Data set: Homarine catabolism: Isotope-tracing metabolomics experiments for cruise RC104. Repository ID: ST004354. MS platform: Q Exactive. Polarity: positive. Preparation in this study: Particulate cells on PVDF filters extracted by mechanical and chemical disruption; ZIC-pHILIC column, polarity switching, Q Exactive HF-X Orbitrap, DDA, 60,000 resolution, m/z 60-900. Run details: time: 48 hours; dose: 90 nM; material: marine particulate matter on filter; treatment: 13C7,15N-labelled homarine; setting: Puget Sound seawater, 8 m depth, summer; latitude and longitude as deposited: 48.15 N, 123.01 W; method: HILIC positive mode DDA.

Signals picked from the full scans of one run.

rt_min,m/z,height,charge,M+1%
2.19,166.1589,2.5e4,-,-
2.19,253.1519,1.8e4,-,-
2.19,352.1651,1.4e4,-,-
2.19,180.0443,1.0e4,-,-
2.21,386.2532,8.2e4,-,-
2.21,340.2591,7.9e4,1,17
2.21,232.1672,3.1e4,-,-
2.21,324.1889,1.5e4,-,-
2.21,182.1538,1.3e4,-,-
2.21,405.1880,1.2e4,-,-
2.21,173.1171,1.2e4,-,-
2.24,318.1809,3.6e4,-,-
2.24,336.1913,2.9e4,-,-
2.24,422.2016,2.8e4,-,-
2.24,283.1383,2.2e4,-,-
2.24,107.9671,2.1e4,-,-
2.26,300.1649,4.9e4,-,-
2.26,315.2639,1.2e4,-,-
2.26,234.1738,1.1e4,-,-
2.28,352.1961,8.4e4,-,-
2.28,318.2271,4.9e4,-,-
2.28,289.1279,4.6e4,-,-
2.28,320.2427,4.4e4,-,-
2.28,391.2086,4.0e4,-,-
2.28,348.2740,3.2e4,-,-
2.28,239.1024,1.6e4,-,-
2.28,302.1595,1.5e4,-,-
2.28,99.0557,1.1e4,-,-
2.31,343.1971,8.8e4,-,-
2.31,414.2845,7.6e4,1,29
2.31,407.3111,2.2e4,-,-
2.31,426.1867,1.9e4,-,-
2.31,384.3579,1.9e4,-,-
2.31,234.1850,1.7e4,-,-
2.31,89.1078,1.6e4,-,-
2.31,165.0701,1.3e4,-,-
2.33,332.2175,8.1e4,-,-
2.33,306.1907,2.6e4,-,-
2.33,387.2565,1.9e4,-,-
2.33,281.0984,1.8e4,-,-
2.35,249.1265,8.2e4,-,-
2.35,137.0708,7.8e4,-,-
2.35,149.0708,2.5e4,-,-
2.35,288.1436,1.9e4,-,-
2.35,192.0766,1.9e4,-,-
2.37,315.1659,6.5e4,-,-
2.37,373.2441,5.6e4,-,-
2.37,548.2712,5.3e4,-,-
2.37,187.1439,5.2e4,-,-
2.37,264.1801,4.2e4,-,-
2.37,329.1490,4.2e4,-,-
2.37,323.1805,3.7e4,-,-
2.37,102.0917,3.6e4,-,-
2.37,344.1448,3.3e4,-,-
2.37,290.1957,2.9e4,-,-
2.39,288.1914,9.3e4,-,-
2.39,318.2019,9.0e4,-,-
2.39,274.1758,8.2e4,-,-
2.39,331.1900,8.1e4,-,-
2.39,227.1276,7.4e4,-,-
2.39,358.2219,7.2e4,-,-
2.39,169.0857,7.2e4,-,-
2.39,264.1439,7.1e4,-,-
2.39,360.2375,7.0e4,-,-
2.39,211.0963,7.0e4,-,-
2.39,232.1541,6.9e4,-,-
2.39,170.1538,6.8e4,-,-
2.39,258.1697,6.6e4,-,-
2.39,123.0805,6.3e4,-,-
2.39,382.1702,6.2e4,-,-
2.39,389.2389,6.0e4,-,-
2.39,97.0652,5.4e4,-,-
2.39,186.1123,5.3e4,-,-
2.39,362.2532,5.3e4,-,-
2.39,606.3478,5.3e4,-,-
2.39,430.2656,5.3e4,-,-
2.39,181.0857,5.1e4,-,-
2.39,166.0862,5.1e4,-,-
2.39,219.1223,4.9e4,-,-
2.39,246.1697,4.9e4,-,-
2.39,246.1332,4.9e4,-,-
2.39,342.1755,4.8e4,-,-
2.39,426.1963,4.8e4,-,-
2.39,124.0758,4.7e4,-,-
2.39,460.2761,4.7e4,-,-
2.39,218.1385,4.5e4,-,-
2.39,274.1281,4.5e4,-,-
2.39,446.2596,4.4e4,-,-
2.39,107.0705,4.4e4,-,-
2.39,226.1435,4.3e4,-,-
2.39,242.1748,4.1e4,-,-
2.39,274.1646,4.1e4,-,-
2.39,324.1649,4.0e4,-,-
2.39,247.1108,4.0e4,-,-
2.39,93.0703,3.9e4,-,-
2.39,187.0963,3.9e4,-,-
2.39,652.2991,3.8e4,-,-
2.39,195.1015,3.8e4,-,-
2.39,245.1494,3.7e4,-,-
2.39,304.1652,3.7e4,-,-
2.39,107.0494,3.7e4,-,-
2.39,201.1120,3.7e4,-,-
2.39,363.1795,3.6e4,-,-
2.39,432.2224,3.6e4,-,-
2.39,277.1431,3.5e4,-,-
2.39,260.1490,3.3e4,-,-
2.39,430.2795,3.3e4,-,-
2.39,352.1863,3.3e4,-,-
2.39,328.2226,3.3e4,-,-
2.39,290.1594,3.2e4,-,-
2.39,141.0909,3.1e4,-,-
2.39,330.1906,3.0e4,-,-
2.39,278.1595,3.0e4,-,-
2.39,236.1490,3.0e4,-,-
2.39,388.2689,3.0e4,-,-
2.39,180.1018,2.9e4,-,-
2.39,136.0757,2.8e4,-,-
2.39,220.0966,2.8e4,-,-
2.39,67.0423,2.8e4,-,-
2.39,185.0807,2.8e4,-,-
2.39,207.1015,2.7e4,-,-
2.39,410.2014,2.7e4,-,-
2.39,450.2844,2.7e4,-,-
2.39,322.1757,2.6e4,-,-
2.39,285.2281,2.6e4,-,-
2.39,254.1595,2.6e4,-,-
2.39,320.1635,2.6e4,-,-
2.39,115.0868,2.5e4,-,-
2.39,80.0500,2.4e4,-,-
2.39,423.2228,2.3e4,-,-
2.39,138.0661,2.3e4,-,-
2.39,158.0811,2.2e4,-,-
2.39,256.1541,2.2e4,-,-
2.39,322.1855,2.2e4,-,-
2.39,346.1857,2.0e4,-,-
2.39,171.1014,2.0e4,-,-
2.39,141.0657,1.9e4,-,-
2.40,99.0444,8.9e4,-,-
2.40,129.0546,8.8e4,-,-
2.40,233.1494,8.7e4,-,-
2.40,402.2482,8.5e4,1,38
2.40,300.1913,7.9e4,-,-
2.40,108.0810,7.8e4,-,-
2.40,345.2128,7.8e4,-,-
2.40,234.1334,7.6e4,-,-
2.40,253.1410,6.8e4,-,-
2.40,215.1388,6.8e4,-,-
2.40,113.0599,6.2e4,-,-
2.40,312.2012,6.2e4,-,-
2.40,416.2275,6.0e4,-,-
2.40,86.0969,6.0e4,-,-
2.40,127.0754,5.9e4,-,-
2.40,267.1338,5.7e4,-,-
2.40,366.2021,5.7e4,-,-
2.40,244.1542,5.6e4,-,-
2.40,156.1018,5.6e4,-,-
2.40,247.2014,5.5e4,-,-
2.40,116.0708,5.4e4,-,-
2.40,400.2325,5.3e4,-,-
2.40,152.0705,5.2e4,-,-
2.40,304.1861,5.0e4,-,-
2.40,365.1952,4.9e4,-,-
2.40,418.2432,4.8e4,-,-
2.40,156.1382,4.6e4,-,-
2.40,334.2219,4.6e4,-,-
2.40,272.1700,4.5e4,-,-
2.40,305.1742,4.3e4,-,-
2.40,328.1960,4.2e4,-,-
2.40,96.0811,4.2e4,-,-
2.40,416.2497,4.1e4,-,-
2.40,444.2588,3.9e4,-,-
2.40,172.0967,3.6e4,-,-
2.40,139.0753,3.5e4,-,-
2.40,374.2169,3.4e4,-,-
2.40,138.0912,3.3e4,-,-
2.40,393.2126,3.3e4,-,-
2.40,298.1857,3.3e4,-,-
2.40,214.1436,3.3e4,-,-
2.40,294.1543,3.2e4,-,-
2.40,112.0759,3.1e4,-,-
2.40,159.1127,3.0e4,-,-
2.40,315.3002,2.9e4,-,-
2.40,331.1494,2.9e4,-,-
2.40,367.2110,2.8e4,-,-
2.40,228.1228,2.8e4,-,-
2.40,332.2062,2.7e4,-,-
2.40,376.2325,2.6e4,-,-
2.40,98.0604,2.6e4,-,-
2.40,163.0752,2.6e4,-,-
2.40,204.1359,2.5e4,-,-
2.40,279.1371,2.5e4,-,-
2.40,142.0862,2.5e4,-,-
2.40,212.1280,2.4e4,-,-
2.40,414.2118,2.4e4,-,-
2.40,143.1177,2.3e4,-,-
2.40,128.1070,2.2e4,-,-
2.40,182.1174,2.2e4,-,-
2.40,137.0596,2.2e4,-,-
2.40,288.1801,2.1e4,-,-
2.40,145.0970,2.1e4,-,-
